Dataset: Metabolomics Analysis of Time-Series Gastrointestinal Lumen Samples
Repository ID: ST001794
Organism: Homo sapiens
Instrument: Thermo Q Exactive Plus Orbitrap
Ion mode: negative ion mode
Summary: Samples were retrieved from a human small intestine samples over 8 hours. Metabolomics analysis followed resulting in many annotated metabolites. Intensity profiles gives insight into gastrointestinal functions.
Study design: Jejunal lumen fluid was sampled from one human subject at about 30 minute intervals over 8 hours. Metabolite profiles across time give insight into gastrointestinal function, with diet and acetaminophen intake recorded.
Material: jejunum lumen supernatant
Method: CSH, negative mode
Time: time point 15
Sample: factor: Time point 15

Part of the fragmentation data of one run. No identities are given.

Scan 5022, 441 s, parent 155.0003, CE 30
72.9915,1000;
140.0787,155

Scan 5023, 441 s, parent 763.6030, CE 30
149.0596,36;
202.0986,1000;
202.1199,33;
203.0438,27;
589.8157,29;
763.6021,353

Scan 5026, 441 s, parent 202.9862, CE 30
121.0272,60;
132.9800,65;
160.9755,329;
174.9911,1000;
202.9859,434

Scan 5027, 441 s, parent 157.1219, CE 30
75.0071,86;
89.0231,32;
93.0522,109;
96.9744,27;
98.9377,131;
113.9247,764;
139.0743,29;
157.1219,1000

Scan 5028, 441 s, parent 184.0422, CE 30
76.8818,16;
76.9684,34;
94.9791,22;
166.0318,72;
184.0423,1000

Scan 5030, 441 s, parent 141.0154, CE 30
76.0004,877;
83.1059,811;
120.8602,926;
131.0381,1000

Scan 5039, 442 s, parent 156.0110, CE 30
78.9717,8;
79.9792,26;
92.0490,450;
132.9539,8;
156.0109,1000

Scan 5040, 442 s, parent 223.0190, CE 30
91.0043,23;
141.0154,1000;
150.8287,21;
203.0370,24

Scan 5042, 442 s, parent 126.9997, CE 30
107.6832,886;
120.9607,1000;
120.9712,966

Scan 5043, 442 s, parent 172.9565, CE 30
76.9684,21;
154.9155,10;
154.9458,1000;
172.9565,208

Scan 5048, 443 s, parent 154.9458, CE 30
72.3279,12;
72.9916,73;
86.2563,11;
88.9675,13;
154.9459,1000

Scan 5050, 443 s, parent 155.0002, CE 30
72.9914,1000;
105.1364,156;
109.8487,179

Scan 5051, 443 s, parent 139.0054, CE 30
89.2444,38;
96.9585,1000;
100.0461,34;
139.0047,268

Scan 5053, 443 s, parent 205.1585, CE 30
83.6421,14;
97.3099,16;
203.0357,24;
205.1586,1000

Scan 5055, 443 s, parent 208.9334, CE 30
76.9688,91;
126.9997,1000;
141.0148,167;
154.9454,104;
172.9560,109

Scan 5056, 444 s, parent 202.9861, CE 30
98.1357,36;
154.9503,45;
160.9753,382;
174.9912,1000;
202.9869,392

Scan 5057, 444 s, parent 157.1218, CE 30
72.0984,21;
75.0070,53;
75.0801,22;
93.0522,43;
96.9741,35;
98.9373,108;
113.0952,37;
113.9247,708;
157.1220,1000

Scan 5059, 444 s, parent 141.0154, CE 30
72.5811,896;
86.3047,711;
122.2201,826;
135.7229,1000

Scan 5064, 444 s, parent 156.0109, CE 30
78.9716,11;
79.9796,34;
92.0490,461;
156.0109,1000

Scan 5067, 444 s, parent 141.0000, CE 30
85.0325,751;
92.1703,882;
107.1549,785;
137.2567,866;
139.1356,1000

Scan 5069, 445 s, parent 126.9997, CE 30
123.3863,1000

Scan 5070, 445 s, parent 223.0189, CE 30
72.9859,22;
141.0154,1000;
163.8249,20

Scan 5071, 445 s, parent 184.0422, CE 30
76.9684,68;
94.9789,24;
166.0312,115;
184.0421,1000

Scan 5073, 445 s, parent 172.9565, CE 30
76.9684,14;
154.9146,11;
154.9458,1000;
172.9565,200

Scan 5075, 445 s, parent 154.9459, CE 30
72.9915,52;
73.9219,11;
154.9459,1000

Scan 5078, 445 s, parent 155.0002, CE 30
72.9914,1000;
97.9957,151;
102.4817,159

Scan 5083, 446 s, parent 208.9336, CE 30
126.9997,1000;
141.0162,309;
166.9818,113;
201.1879,171

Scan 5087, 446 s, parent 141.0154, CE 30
70.1374,955;
95.7617,1000

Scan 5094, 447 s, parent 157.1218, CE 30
75.0071,55;
80.9687,25;
93.0523,52;
98.9376,181;
113.0954,37;
113.9247,826;
157.1218,1000

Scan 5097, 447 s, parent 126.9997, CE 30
110.2017,997;
120.3022,1000

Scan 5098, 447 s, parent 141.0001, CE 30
74.8078,1000;
89.8743,929;
91.4532,907

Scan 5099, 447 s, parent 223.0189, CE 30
141.0154,1000;
161.1873,26

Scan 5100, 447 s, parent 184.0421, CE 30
76.9683,33;
94.9788,24;
166.0309,118;
182.0239,16;
184.0421,1000

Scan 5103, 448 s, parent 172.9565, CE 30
76.9684,22;
154.9458,1000;
172.9565,208

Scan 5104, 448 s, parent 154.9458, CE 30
72.9915,48;
154.9459,1000

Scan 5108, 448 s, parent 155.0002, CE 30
72.9915,1000;
77.9970,137;
85.4313,134;
146.4422,149

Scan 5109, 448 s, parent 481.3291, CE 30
203.0439,620;
211.0882,528;
223.1999,517;
237.8622,583;
375.4370,647;
391.2320,1000

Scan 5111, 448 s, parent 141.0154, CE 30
76.4409,872;
95.4294,1000;
97.1998,837;
133.3660,844

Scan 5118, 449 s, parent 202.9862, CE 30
125.1331,35;
132.9805,70;
160.9751,444;
174.9911,1000;
202.9861,386

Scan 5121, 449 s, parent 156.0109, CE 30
78.9717,18;
79.9796,19;
92.0490,477;
97.0076,9;
126.1694,9;
156.0110,1000

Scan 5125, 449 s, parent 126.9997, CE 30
81.6646,993;
104.4277,1000

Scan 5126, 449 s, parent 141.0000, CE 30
76.3252,715;
76.3805,828;
93.6553,904;
117.8715,1000

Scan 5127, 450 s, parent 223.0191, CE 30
82.9949,22;
99.0049,32;
141.0154,1000

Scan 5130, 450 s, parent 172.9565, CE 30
76.9685,19;
154.9458,1000;
172.9565,192

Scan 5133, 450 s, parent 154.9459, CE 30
72.9915,66;
93.6115,12;
96.8087,14;
137.2406,12;
143.3342,15;
154.9459,1000

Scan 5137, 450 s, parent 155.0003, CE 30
72.9914,1000;
87.2557,244

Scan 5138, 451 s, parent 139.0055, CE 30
85.8820,32;
94.8748,31;
96.9585,1000;
139.0055,332

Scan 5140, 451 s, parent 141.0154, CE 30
106.7556,1000;
117.9474,986;
126.2171,968

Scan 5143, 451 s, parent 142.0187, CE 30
70.5404,916;
125.6814,872;
126.9067,1000

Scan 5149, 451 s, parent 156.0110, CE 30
78.9719,16;
79.9794,19;
92.0490,445;
156.0109,1000

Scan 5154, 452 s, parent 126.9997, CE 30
72.4643,878;
103.3011,1000

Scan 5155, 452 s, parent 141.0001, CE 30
74.0546,948;
75.9295,894;
89.0148,898;
94.9272,1000;
110.0106,886;
121.9921,885

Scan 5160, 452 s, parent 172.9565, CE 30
76.9682,19;
154.9458,1000;
154.9769,11;
172.9565,205

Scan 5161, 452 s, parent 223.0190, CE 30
73.9097,25;
89.1088,24;
141.0154,1000

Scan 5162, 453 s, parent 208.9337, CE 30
76.9683,116;
113.8664,77;
126.9998,1000;
141.0158,168;
172.9548,88;
191.0556,102;
197.1720,82;
203.0352,128

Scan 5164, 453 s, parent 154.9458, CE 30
72.9914,63;
113.8536,10;
154.9458,1000

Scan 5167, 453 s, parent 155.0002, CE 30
72.9914,1000;
94.9791,214;
113.0587,192;
155.0009,219

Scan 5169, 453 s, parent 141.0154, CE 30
115.1523,896;
118.9191,1000

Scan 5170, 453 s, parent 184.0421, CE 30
76.9685,53;
156.0761,14;
166.0317,80;
182.0267,18;
184.0421,1000

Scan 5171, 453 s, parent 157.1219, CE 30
75.0071,154;
93.0523,95;
98.9377,178;
113.0957,37;
113.9246,962;
114.9326,46;
157.1219,1000

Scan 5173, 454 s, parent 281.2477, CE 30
116.9711,19;
281.2477,1000

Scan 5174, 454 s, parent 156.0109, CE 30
78.9719,13;
79.9796,35;
92.0490,514;
137.8418,8;
156.0110,1000

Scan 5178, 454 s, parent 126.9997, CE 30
75.8224,904;
78.7333,842;
104.3173,925;
110.9081,1000;
125.0234,979

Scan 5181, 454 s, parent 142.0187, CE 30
109.3864,1000

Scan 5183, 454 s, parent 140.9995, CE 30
71.3246,1000;
86.3166,921;
122.2206,892

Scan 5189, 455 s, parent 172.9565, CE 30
76.9683,22;
154.9158,11;
154.9458,1000;
172.9565,185

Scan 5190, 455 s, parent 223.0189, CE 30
99.0048,36;
103.0913,17;
116.9709,25;
141.0154,1000;
141.0520,38;
201.1975,29

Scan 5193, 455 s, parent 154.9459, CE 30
72.9914,79;
129.9206,12;
142.9945,14;
154.9458,1000

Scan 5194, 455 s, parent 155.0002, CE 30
72.9916,1000;
73.0619,162;
74.5630,137;
93.3418,165;
103.3059,159

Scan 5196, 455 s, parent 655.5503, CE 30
94.9515,672;
157.0681,789;
203.0330,1000;
210.0243,676;
342.2411,733;
536.1890,746;
563.1325,769

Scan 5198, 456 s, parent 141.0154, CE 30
76.9456,1000;
82.8509,957;
121.9136,936

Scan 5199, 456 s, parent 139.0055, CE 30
96.9584,1000;
103.1287,51;
110.0765,46;
139.0057,291

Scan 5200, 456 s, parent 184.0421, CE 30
76.9684,52;
94.9789,28;
166.0314,116;
184.0421,1000

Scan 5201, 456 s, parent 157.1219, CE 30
75.0073,94;
85.8876,20;
89.0228,43;
93.0524,94;
98.9376,170;
113.0960,32;
113.9247,684;
157.1219,1000

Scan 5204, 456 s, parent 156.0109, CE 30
78.9718,29;
79.9795,32;
92.0490,437;
156.0109,1000

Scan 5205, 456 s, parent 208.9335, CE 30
76.9688,116;
126.9995,1000;
141.0159,374;
166.9826,130;
172.9564,109;
203.0337,116

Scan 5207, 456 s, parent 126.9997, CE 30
74.3837,1000;
110.5079,911

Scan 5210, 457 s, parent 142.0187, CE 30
101.9413,1000;
123.9561,930;
131.8650,916

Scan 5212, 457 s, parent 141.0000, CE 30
107.2348,1000;
119.0513,958

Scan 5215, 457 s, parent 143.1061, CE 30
71.3732,299;
108.0599,355;
143.1058,1000

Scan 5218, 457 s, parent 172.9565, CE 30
76.9684,18;
154.9150,11;
154.9458,1000;
172.9565,202

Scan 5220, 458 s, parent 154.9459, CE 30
72.9914,70;
73.8098,11;
80.8650,11;
96.4004,11;
135.6646,11;
154.9458,1000

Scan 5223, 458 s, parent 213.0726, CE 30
92.0490,164;
93.0523,206;
136.0423,157;
137.0459,93;
140.9998,151;
142.0033,233;
147.0995,532;
148.1116,82;
149.1152,1000;
156.0113,109;
157.0145,126

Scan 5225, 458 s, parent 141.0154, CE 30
108.3571,908;
125.0385,1000

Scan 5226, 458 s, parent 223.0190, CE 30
99.0047,28;
110.1220,19;
141.0154,1000;
141.0521,31

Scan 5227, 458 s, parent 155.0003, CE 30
71.5145,169;
72.9915,1000;
78.3732,167;
80.9389,191;
99.4128,154;
114.5456,189

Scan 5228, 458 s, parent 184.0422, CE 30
76.9684,32;
85.1028,14;
94.9789,31;
113.0854,15;
120.8850,14;
166.0316,91;
182.0262,23;
184.0421,1000

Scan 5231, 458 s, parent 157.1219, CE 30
75.0072,92;
87.9035,21;
89.0231,24;
93.0525,52;
98.9375,158;
113.0956,37;
113.9247,710;
157.1219,1000

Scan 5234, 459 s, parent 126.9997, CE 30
74.7046,929;
86.2587,1000;
87.5789,912;
98.9140,965

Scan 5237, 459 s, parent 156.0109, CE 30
78.9716,18;
79.9795,38;
92.0490,422;
93.9255,8;
156.0110,1000

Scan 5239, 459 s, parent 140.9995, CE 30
103.7135,1000;
130.1687,899
